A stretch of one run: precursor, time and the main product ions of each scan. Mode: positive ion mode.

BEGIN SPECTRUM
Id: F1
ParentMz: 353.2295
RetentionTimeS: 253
# peak_mz|RelativeIntensity
114.0917|16
139.1024|19
141.0883|14
155.1418|14
207.9992|20
215.1042|16
235.0758|15
238.1514|16
249.1539|22
271.1465|20
301.1815|16
306.1733|18
319.2307|14
334.2261|14
336.2206|17
351.1907|16
351.2204|24
353.2285|100
END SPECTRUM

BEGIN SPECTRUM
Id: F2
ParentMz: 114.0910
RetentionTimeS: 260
# peak_mz|RelativeIntensity
113.0795|23
114.0935|100
114.1217|25
END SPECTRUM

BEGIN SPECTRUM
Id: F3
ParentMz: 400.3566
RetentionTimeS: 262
# peak_mz|RelativeIntensity
99.0342|11
163.1226|13
192.0966|13
207.1731|13
212.1385|14
227.1233|14
244.1200|14
255.0842|18
262.1651|14
310.1696|13
333.1860|14
363.2050|15
375.2317|11
384.2973|15
385.1879|12
398.0986|14
398.3428|17
400.3563|100
END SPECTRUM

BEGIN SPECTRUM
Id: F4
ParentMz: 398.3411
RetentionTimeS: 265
# peak_mz|RelativeIntensity
107.0888|7
149.0685|6
163.1152|5
167.1406|6
171.0952|6
175.1040|5
179.1111|5
183.0936|5
184.0704|5
185.1067|5
195.1034|7
206.1285|5
251.2031|6
323.2220|6
334.1068|7
347.2211|8
379.2505|6
398.3415|100
END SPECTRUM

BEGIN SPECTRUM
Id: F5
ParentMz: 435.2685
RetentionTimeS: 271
# peak_mz|RelativeIntensity
125.0825|26
144.1014|18
161.0637|19
165.1329|19
166.0915|30
168.0710|17
187.1358|21
245.1540|20
255.1190|18
265.1355|17
272.1050|26
281.1738|17
332.1906|19
348.1598|17
392.0934|18
411.7672|25
433.2566|64
435.2693|100
END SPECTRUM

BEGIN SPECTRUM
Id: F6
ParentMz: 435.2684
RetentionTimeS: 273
# peak_mz|RelativeIntensity
112.0884|19
173.1354|17
183.1014|18
199.0562|16
211.0406|18
215.1245|16
229.1326|16
267.1510|16
297.1463|17
303.2397|15
319.2009|23
341.6949|20
386.1891|16
388.6743|16
416.2246|19
433.2453|49
433.2736|18
435.2691|100
END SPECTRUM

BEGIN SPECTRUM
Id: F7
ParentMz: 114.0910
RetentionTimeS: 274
# peak_mz|RelativeIntensity
113.0159|27
114.0910|100
END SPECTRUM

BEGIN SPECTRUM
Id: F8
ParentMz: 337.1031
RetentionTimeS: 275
# peak_mz|RelativeIntensity
111.0325|14
151.0320|17
152.1158|19
177.0937|16
181.0833|19
184.1026|16
184.1944|15
185.1173|14
227.0243|16
234.9235|20
274.1490|14
277.1877|17
282.2001|17
299.0650|14
319.1866|20
321.1661|14
335.2274|16
337.1045|100
END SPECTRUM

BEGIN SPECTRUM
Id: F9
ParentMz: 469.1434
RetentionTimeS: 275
# peak_mz|RelativeIntensity
163.0845|14
167.0915|12
171.0846|11
173.1591|12
183.0970|12
197.1194|12
201.0194|13
233.1473|13
279.1274|15
322.2913|12
352.1175|12
381.1127|12
386.6707|12
451.2770|12
466.2914|13
466.7344|12
467.2747|14
469.1440|100
END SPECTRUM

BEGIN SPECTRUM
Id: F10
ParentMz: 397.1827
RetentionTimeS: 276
# peak_mz|RelativeIntensity
84.0840|9
109.1000|10
109.8523|10
125.0939|12
155.1025|9
191.1073|8
197.0862|13
197.1114|13
239.0921|10
251.0991|11
274.1462|9
280.2002|9
292.1662|9
295.2346|9
307.1716|9
311.1440|9
378.1583|9
397.1841|100
END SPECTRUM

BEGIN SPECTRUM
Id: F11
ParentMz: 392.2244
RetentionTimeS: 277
# peak_mz|RelativeIntensity
113.0600|100
115.0663|17
125.0806|21
125.0984|23
157.0930|23
167.0351|20
197.1449|19
217.1631|20
246.1472|19
275.1627|21
294.2087|22
309.2134|20
311.2027|18
372.6753|21
375.2092|22
376.2592|20
390.2353|22
392.2265|62
END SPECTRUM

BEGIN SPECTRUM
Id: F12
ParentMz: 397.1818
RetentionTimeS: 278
# peak_mz|RelativeIntensity
102.0637|8
115.0641|6
127.1088|6
151.1130|9
153.1000|9
179.1058|7
187.0981|6
189.1220|9
192.1080|9
209.1157|7
212.1330|6
289.1749|7
313.2007|7
342.2442|12
353.2101|7
359.1484|7
379.2783|8
397.1841|100
END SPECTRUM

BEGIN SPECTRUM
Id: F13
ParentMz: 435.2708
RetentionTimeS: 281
# peak_mz|RelativeIntensity
97.1035|18
110.0630|15
139.0498|16
141.0460|17
173.1277|16
189.1163|35
197.1223|16
210.0813|16
231.1236|15
236.1216|21
244.1668|15
284.2110|18
363.6987|19
381.2545|15
393.0566|16
415.2769|16
433.2474|43
435.2721|100
END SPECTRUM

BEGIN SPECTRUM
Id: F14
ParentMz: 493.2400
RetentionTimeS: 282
# peak_mz|RelativeIntensity
83.0863|25
97.0645|26
137.0612|30
163.1510|28
166.0843|27
179.0661|28
179.1141|25
203.1262|26
225.1146|28
263.1308|34
277.0791|25
291.1971|25
311.1603|27
378.1936|26
415.2067|27
491.3062|30
491.3696|26
493.2415|100
END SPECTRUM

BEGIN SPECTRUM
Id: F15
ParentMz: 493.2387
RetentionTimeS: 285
# peak_mz|RelativeIntensity
115.1047|9
169.1030|8
189.1083|9
209.1127|11
228.0971|9
229.1721|8
243.1226|9
252.1541|9
257.1466|10
268.1288|8
275.1560|9
294.1369|10
353.0603|9
432.8386|9
452.7383|11
476.2309|9
490.2615|12
493.2372|100
END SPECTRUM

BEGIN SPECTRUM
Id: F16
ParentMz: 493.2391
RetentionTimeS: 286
# peak_mz|RelativeIntensity
127.0729|14
135.0818|14
151.1131|12
196.9800|13
247.1323|12
249.1054|12
251.1211|12
252.1541|13
269.1702|13
345.1276|12
361.1893|11
443.2923|13
446.2658|11
457.2753|12
461.3427|14
491.2908|18
491.3221|17
493.2408|100
END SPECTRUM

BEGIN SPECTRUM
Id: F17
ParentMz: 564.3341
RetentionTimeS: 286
# peak_mz|RelativeIntensity
95.0870|98
159.0836|78
167.1097|82
184.0731|82
189.1262|78
227.1272|76
228.1242|71
229.1511|78
251.0896|71
337.1058|87
353.1802|71
363.2147|71
375.1745|73
383.2001|73
397.1779|76
529.3002|100
561.3494|87
562.3353|76
END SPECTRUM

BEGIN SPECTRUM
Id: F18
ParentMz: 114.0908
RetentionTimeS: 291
# peak_mz|RelativeIntensity
114.0908|100
114.1195|17
END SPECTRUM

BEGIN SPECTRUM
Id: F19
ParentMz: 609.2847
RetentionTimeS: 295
# peak_mz|RelativeIntensity
121.1034|22
163.1150|18
181.0772|18
197.0775|23
294.2110|19
337.1784|19
352.2334|18
357.1842|26
365.1889|20
389.2242|22
405.2028|17
421.1695|20
494.2817|18
536.3199|21
555.3260|17
577.2998|23
607.3395|28
609.2855|100
END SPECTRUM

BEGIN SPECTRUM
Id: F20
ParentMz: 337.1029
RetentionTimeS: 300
# peak_mz|RelativeIntensity
85.0638|15
117.0701|14
125.0961|11
143.1113|15
151.1105|9
164.0678|10
209.1156|14
219.2133|11
263.0852|11
301.2147|10
318.1542|16
318.2359|10
319.1852|13
320.2285|10
321.0951|10
335.1778|24
335.2215|35
337.1051|100
END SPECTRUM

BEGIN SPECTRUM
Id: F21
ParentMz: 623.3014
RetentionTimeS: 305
# peak_mz|RelativeIntensity
159.1161|6
199.1434|5
209.0793|6
210.0847|5
217.1481|6
223.1730|6
227.1255|9
229.1417|5
353.2546|5
399.2121|6
435.2050|18
436.1979|7
470.3426|5
603.3565|7
621.2716|6
621.3124|7
621.3521|12
623.3033|100
END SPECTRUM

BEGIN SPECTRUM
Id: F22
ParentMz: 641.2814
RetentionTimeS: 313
# peak_mz|RelativeIntensity
143.0947|14
171.1005|14
226.1105|14
227.0603|40
227.1308|19
228.1333|20
245.0714|33
262.1366|16
273.1579|15
276.2242|14
311.1776|16
381.2357|14
450.2209|16
453.1773|66
454.1805|25
471.1881|17
639.3574|19
641.2852|100
END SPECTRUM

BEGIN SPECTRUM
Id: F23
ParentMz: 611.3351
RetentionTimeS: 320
# peak_mz|RelativeIntensity
93.0913|28
99.0837|19
109.0270|21
169.0855|27
231.1416|20
307.1466|19
333.2150|19
367.2648|19
370.2028|19
423.2477|24
437.2325|21
451.2255|19
518.7423|25
595.3704|23
597.3181|25
609.3190|23
609.3690|21
611.3411|100
END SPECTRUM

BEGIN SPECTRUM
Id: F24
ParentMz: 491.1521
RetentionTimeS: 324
# peak_mz|RelativeIntensity
105.0324|8
149.0601|25
150.0638|4
160.9906|7
161.9973|4
179.0006|11
215.0195|10
249.0423|6
267.0548|7
285.0663|5
334.0971|100
335.1025|13
336.0901|6
345.0664|4
371.0791|12
389.0917|5
475.1020|11
476.1103|8
END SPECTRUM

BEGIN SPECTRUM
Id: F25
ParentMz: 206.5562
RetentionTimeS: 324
# peak_mz|RelativeIntensity
105.0328|100
106.0348|24
109.0500|17
149.0611|14
150.1304|15
160.9805|10
161.9979|9
179.0017|9
188.1508|15
195.0517|17
197.0105|11
END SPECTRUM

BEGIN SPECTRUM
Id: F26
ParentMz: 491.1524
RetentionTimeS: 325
# peak_mz|RelativeIntensity
105.0318|7
149.0610|11
160.9890|9
197.0106|12
203.1254|5
215.0218|4
267.0484|8
285.0695|8
319.0423|4
334.0041|5
334.0962|100
335.0987|11
336.0898|5
345.0584|4
371.0789|6
389.0928|9
475.1053|15
476.1052|5
END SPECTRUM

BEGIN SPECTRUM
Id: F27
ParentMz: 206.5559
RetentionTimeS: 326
# peak_mz|RelativeIntensity
78.0738|18
105.0335|100
106.0346|15
111.0596|17
160.9903|18
178.9988|14
195.0557|22
197.0119|40
198.9689|12
200.9853|11
END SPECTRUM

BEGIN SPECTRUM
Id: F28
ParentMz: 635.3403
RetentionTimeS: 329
# peak_mz|RelativeIntensity
159.1066|16
163.0571|15
249.1072|23
291.2007|16
295.1630|19
305.1372|17
313.2190|15
337.1044|95
338.1078|38
343.1481|22
343.9971|18
406.1629|16
553.3063|17
593.4232|17
632.4610|15
633.3373|18
633.3688|20
635.3418|100
END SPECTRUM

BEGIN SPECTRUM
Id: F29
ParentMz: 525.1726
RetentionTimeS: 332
# peak_mz|RelativeIntensity
99.0383|9
106.0472|10
125.0961|11
145.0883|10
147.1200|11
153.1222|10
179.1085|10
183.1017|10
230.0774|14
267.1742|11
273.1808|10
301.1595|11
323.1468|10
351.7332|12
413.6776|9
512.0159|10
523.3329|13
525.1738|100
END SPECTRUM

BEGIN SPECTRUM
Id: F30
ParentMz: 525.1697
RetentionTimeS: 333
# peak_mz|RelativeIntensity
93.0701|5
95.0847|10
101.0599|6
143.1085|5
181.1286|10
199.1740|6
282.2031|5
318.1605|5
337.1011|6
338.1220|5
340.2236|5
355.2255|5
434.2763|5
457.1292|5
491.3808|5
507.3298|6
523.3244|5
525.1724|100
END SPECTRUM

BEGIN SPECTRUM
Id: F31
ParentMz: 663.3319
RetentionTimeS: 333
# peak_mz|RelativeIntensity
147.0278|10
157.0950|11
181.1205|16
227.1241|23
249.1086|28
250.1201|20
251.1204|11
259.1521|14
267.1182|11
267.1670|11
273.1406|12
307.1497|14
437.2166|13
445.2470|11
475.2272|30
660.3942|11
661.3835|13
663.3374|100
END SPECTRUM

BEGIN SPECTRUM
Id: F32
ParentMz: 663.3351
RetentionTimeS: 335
# peak_mz|RelativeIntensity
97.0327|11
99.0420|11
119.0889|11
120.1038|10
206.1766|10
227.1231|10
249.1104|13
277.2106|9
281.1203|9
321.2336|9
337.0994|9
347.1779|9
385.1680|10
475.2298|16
660.4130|13
661.3750|13
661.4186|21
663.3351|100
END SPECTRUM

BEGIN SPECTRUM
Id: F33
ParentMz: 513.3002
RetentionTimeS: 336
# peak_mz|RelativeIntensity
94.0738|21
171.1000|20
185.1279|23
189.0941|19
227.1351|28
233.0771|23
254.1179|22
269.0551|21
301.0724|20
308.1349|22
315.1909|22
393.2614|24
397.2086|24
467.2637|100
468.2566|40
508.0030|22
511.3372|32
513.3009|48
END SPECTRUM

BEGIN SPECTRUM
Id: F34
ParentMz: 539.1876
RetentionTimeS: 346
# peak_mz|RelativeIntensity
127.0751|7
134.1321|7
187.1443|7
205.1261|8
221.1133|8
226.1822|8
267.1579|7
275.2022|7
278.1836|8
283.1044|7
320.1430|7
331.1918|10
395.3027|9
440.2532|8
455.2375|7
475.0929|7
521.3620|7
539.1857|100
END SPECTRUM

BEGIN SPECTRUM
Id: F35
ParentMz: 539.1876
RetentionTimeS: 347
# peak_mz|RelativeIntensity
143.1063|4
167.1030|3
183.0987|3
193.0445|4
228.0336|3
251.1396|4
276.2038|4
278.2297|4
331.1969|3
349.1974|3
349.2310|3
377.7201|3
496.2404|3
536.3198|5
537.2705|3
537.3453|3
537.3903|3
539.1879|100
END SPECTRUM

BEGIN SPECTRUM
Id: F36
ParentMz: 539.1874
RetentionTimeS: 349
# peak_mz|RelativeIntensity
143.1062|22
149.0706|19
167.0475|17
171.1052|19
173.0960|20
189.1134|16
189.1572|23
195.1057|26
218.0203|20
227.1315|18
357.1463|20
483.2788|20
500.2988|19
519.6905|25
523.3515|17
527.4919|26
537.0807|18
539.1870|100
END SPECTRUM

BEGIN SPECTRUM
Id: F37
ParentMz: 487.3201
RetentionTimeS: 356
# peak_mz|RelativeIntensity
117.0679|23
135.1233|29
144.0115|35
153.0950|22
162.0235|74
189.1602|25
209.0982|22
209.1356|23
279.1941|22
291.2689|32
323.2360|24
383.2715|25
384.2989|50
468.3753|25
470.3018|35
471.2934|27
485.3416|26
487.3206|100
END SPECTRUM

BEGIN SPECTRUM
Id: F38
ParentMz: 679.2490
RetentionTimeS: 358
# peak_mz|RelativeIntensity
133.1030|25
155.1371|26
187.1469|30
207.1388|26
213.1667|30
245.1543|26
254.1183|25
275.1789|28
335.2177|25
337.1054|58
338.1055|30
343.1582|25
361.2533|25
365.1363|100
365.2043|33
567.2860|33
677.4023|37
677.4424|30
END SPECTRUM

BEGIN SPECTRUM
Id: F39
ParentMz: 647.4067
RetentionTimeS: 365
# peak_mz|RelativeIntensity
97.0917|7
135.1186|9
145.0589|10
151.0418|8
159.1186|9
161.1321|7
163.1109|10
164.1478|7
173.0664|10
173.1303|7
175.1512|7
215.1834|7
231.1750|8
365.1363|11
420.2853|7
433.3428|10
645.3909|7
647.4107|100
END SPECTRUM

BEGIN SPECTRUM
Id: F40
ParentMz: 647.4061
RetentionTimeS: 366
# peak_mz|RelativeIntensity
95.0861|18
139.1156|13
145.0592|19
150.1377|14
175.0827|17
175.1433|19
179.0540|26
203.1789|14
245.1948|18
307.1621|18
325.1759|16
365.1333|28
398.2220|14
459.3426|17
485.3305|14
486.3474|22
645.4101|16
647.4091|100
END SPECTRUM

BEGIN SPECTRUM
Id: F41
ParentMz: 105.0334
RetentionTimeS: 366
# peak_mz|RelativeIntensity
77.0444|18
105.0331|100
END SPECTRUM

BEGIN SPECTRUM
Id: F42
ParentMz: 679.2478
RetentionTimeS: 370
# peak_mz|RelativeIntensity
148.1192|9
202.9924|13
235.1313|9
237.1020|9
267.1611|9
289.1306|10
337.1100|11
349.1830|9
365.1349|100
366.1387|21
368.0262|9
409.3266|9
449.3123|11
491.2980|9
589.3729|11
604.8622|10
659.3959|9
675.4425|11
END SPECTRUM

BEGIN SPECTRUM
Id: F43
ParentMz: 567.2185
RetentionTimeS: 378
# peak_mz|RelativeIntensity
131.0683|12
143.9200|12
163.0744|12
164.0984|15
165.0922|14
205.0803|17
210.1160|15
261.1441|13
316.1963|12
327.2802|14
347.1083|19
347.2542|14
435.7892|15
439.2591|17
445.1886|30
459.2786|13
564.3633|13
567.2228|100
END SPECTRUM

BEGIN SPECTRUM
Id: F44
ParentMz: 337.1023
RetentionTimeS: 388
# peak_mz|RelativeIntensity
89.0586|11
131.0659|9
134.0973|9
147.0594|8
151.1128|6
157.1027|7
193.1220|11
197.2256|11
237.2888|2
291.2268|5
319.2773|9
320.2887|9
321.2267|9
322.2841|6
334.2920|5
335.1802|19
335.2758|7
337.1028|100
END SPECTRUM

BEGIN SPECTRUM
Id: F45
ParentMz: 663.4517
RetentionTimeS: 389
# peak_mz|RelativeIntensity
81.0672|17
137.1315|24
149.1217|19
177.1255|18
222.1893|16
243.1657|16
261.0892|17
365.1303|22
379.2543|19
429.2821|20
499.2795|18
521.2992|20
591.4143|17
593.3822|18
617.2523|18
660.3844|19
661.4487|36
663.4566|100
END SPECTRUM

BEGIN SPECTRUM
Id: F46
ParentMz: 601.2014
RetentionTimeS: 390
# peak_mz|RelativeIntensity
133.0920|15
135.0983|15
161.1201|15
171.1035|19
193.1615|19
203.1633|15
213.1180|15
233.0800|19
241.1585|18
247.1298|18
261.1096|15
273.0663|16
341.2179|16
365.1281|16
381.1032|29
479.1658|39
599.4470|21
601.2057|100
END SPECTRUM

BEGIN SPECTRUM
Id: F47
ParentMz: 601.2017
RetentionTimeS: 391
# peak_mz|RelativeIntensity
172.0892|10
173.1279|11
226.1494|11
234.0883|10
283.1516|12
291.1663|10
293.1679|11
319.2119|12
371.2312|10
381.0961|24
415.2468|10
415.2794|12
571.1211|10
573.3553|12
583.3601|12
583.4217|12
598.4622|11
601.2012|100
END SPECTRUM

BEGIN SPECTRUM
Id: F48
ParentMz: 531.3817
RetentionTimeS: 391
# peak_mz|RelativeIntensity
107.0896|17
109.0647|20
113.1008|23
127.1516|17
144.0110|18
170.0419|17
200.1314|21
247.1324|19
279.2244|22
320.2430|26
331.2267|20
469.3419|23
511.3271|17
514.3396|20
518.9930|20
529.3099|18
529.3719|29
531.3803|100
END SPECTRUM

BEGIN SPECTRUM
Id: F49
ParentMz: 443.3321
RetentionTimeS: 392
# peak_mz|RelativeIntensity
97.0994|21
108.0808|21
115.1386|25
124.1199|25
170.1090|17
177.1147|17
209.1958|20
273.1538|17
314.0570|17
319.1987|18
339.2913|18
415.2173|19
419.1833|17
425.3298|27
432.8169|17
436.7534|18
441.3226|35
443.3296|100
END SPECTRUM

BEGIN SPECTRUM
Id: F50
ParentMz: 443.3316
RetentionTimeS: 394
# peak_mz|RelativeIntensity
95.0829|10
127.1063|10
131.0727|10
133.0914|9
143.0658|12
201.1209|12
211.0897|10
219.0301|10
227.1652|11
271.1958|9
285.7876|10
297.2423|9
305.2021|10
326.2754|10
377.2131|13
441.0467|9
441.3213|12
443.3326|100
END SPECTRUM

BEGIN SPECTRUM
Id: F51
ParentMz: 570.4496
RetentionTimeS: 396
# peak_mz|RelativeIntensity
89.0660|92
125.1003|73
133.0592|56
147.1124|58
173.0829|62
177.1113|67
233.0772|62
254.0831|54
265.1106|67
311.1451|50
326.2213|60
385.1642|77
447.3761|58
522.1859|71
538.8267|67
553.4586|100
554.4616|92
567.3232|62
END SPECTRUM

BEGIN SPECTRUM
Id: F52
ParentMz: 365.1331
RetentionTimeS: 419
# peak_mz|RelativeIntensity
147.0112|16
151.0933|20
162.9905|20
172.0576|23
175.0063|15
188.9904|16
204.9777|27
307.1015|23
316.1113|26
336.1701|22
339.1928|14
342.1776|12
346.2678|9
347.3024|16
355.2826|16
363.2470|16
365.1311|100
END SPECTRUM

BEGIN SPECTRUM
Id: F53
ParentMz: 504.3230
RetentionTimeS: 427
# peak_mz|RelativeIntensity
89.0600|19
107.0647|20
127.1109|19
133.0880|17
163.1125|17
175.0985|19
210.1130|20
217.1040|20
261.1118|19
261.1472|17
288.1459|19
373.7173|19
396.7409|20
493.8347|22
501.3752|34
501.8461|19
502.3845|22
504.3249|100
END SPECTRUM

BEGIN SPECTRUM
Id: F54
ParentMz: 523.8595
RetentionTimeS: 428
# peak_mz|RelativeIntensity
87.0441|80
99.0283|67
117.0851|57
133.0854|63
144.0776|74
155.1891|74
173.1512|67
190.1694|59
199.1237|59
253.0590|54
267.2292|80
320.1747|67
325.2153|70
327.1503|65
398.2775|83
445.2435|100
461.3305|63
515.3509|61
END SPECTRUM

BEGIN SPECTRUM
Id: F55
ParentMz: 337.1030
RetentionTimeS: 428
# peak_mz|RelativeIntensity
95.0849|7
141.9864|4
161.0992|10
198.1805|8
237.1631|3
280.9402|3
308.7052|10
311.8976|6
313.2143|6
315.1381|6
317.1600|3
320.1176|8
320.7165|2
335.1810|6
335.2504|7
337.1048|100
END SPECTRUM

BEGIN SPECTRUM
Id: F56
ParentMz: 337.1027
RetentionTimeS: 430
# peak_mz|RelativeIntensity
151.0909|18
186.1403|7
272.9997|11
277.2177|13
280.2366|11
295.2033|14
295.2341|13
313.2111|9
319.0961|14
320.1892|12
335.1777|7
335.2469|17
337.1046|100
END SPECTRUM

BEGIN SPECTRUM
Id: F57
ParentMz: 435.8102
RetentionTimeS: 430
# peak_mz|RelativeIntensity
89.0590|73
133.0853|100
171.0847|40
177.1139|59
187.1415|44
199.0901|40
240.1506|72
241.2505|76
311.2159|45
318.1896|40
329.1900|54
329.6866|40
330.1868|51
331.2480|45
377.2213|58
393.1989|40
433.2942|42
435.8075|47
END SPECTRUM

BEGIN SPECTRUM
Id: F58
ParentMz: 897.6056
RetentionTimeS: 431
# peak_mz|RelativeIntensity
89.0493|10
158.0779|10
205.1146|7
269.1667|7
328.2897|8
335.1667|8
367.2662|8
430.9594|8
471.3497|7
584.3699|9
712.4559|8
718.4218|8
793.3608|7
807.3442|9
811.7355|8
894.6556|12
895.4987|9
897.6102|100
END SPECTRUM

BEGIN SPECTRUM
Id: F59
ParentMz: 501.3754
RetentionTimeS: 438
# peak_mz|RelativeIntensity
105.0669|3
140.0683|4
157.1051|4
192.1324|3
201.1463|3
208.9108|4
233.0772|3
251.1174|3
259.1074|4
261.9102|3
291.1247|3
350.1618|3
351.1277|4
358.1406|4
438.2865|4
469.2242|4
499.3994|5
501.3736|100
END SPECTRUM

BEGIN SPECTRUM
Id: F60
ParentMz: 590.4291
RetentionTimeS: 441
# peak_mz|RelativeIntensity
145.1255|17
205.0661|12
207.0071|11
221.1132|15
255.2753|10
261.1087|14
313.2041|15
333.1754|10
350.2145|15
373.0749|10
377.2133|14
429.2867|10
507.2771|10
555.4055|11
556.3398|11
587.4841|11
588.4112|12
590.4327|100
END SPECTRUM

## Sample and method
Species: Homo sapiens
MS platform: maXis
Time: Week 12
Method: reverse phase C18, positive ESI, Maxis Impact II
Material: skin swab, armpit
Clinical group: healthy
Title: Lululemon clothes study
MassIVE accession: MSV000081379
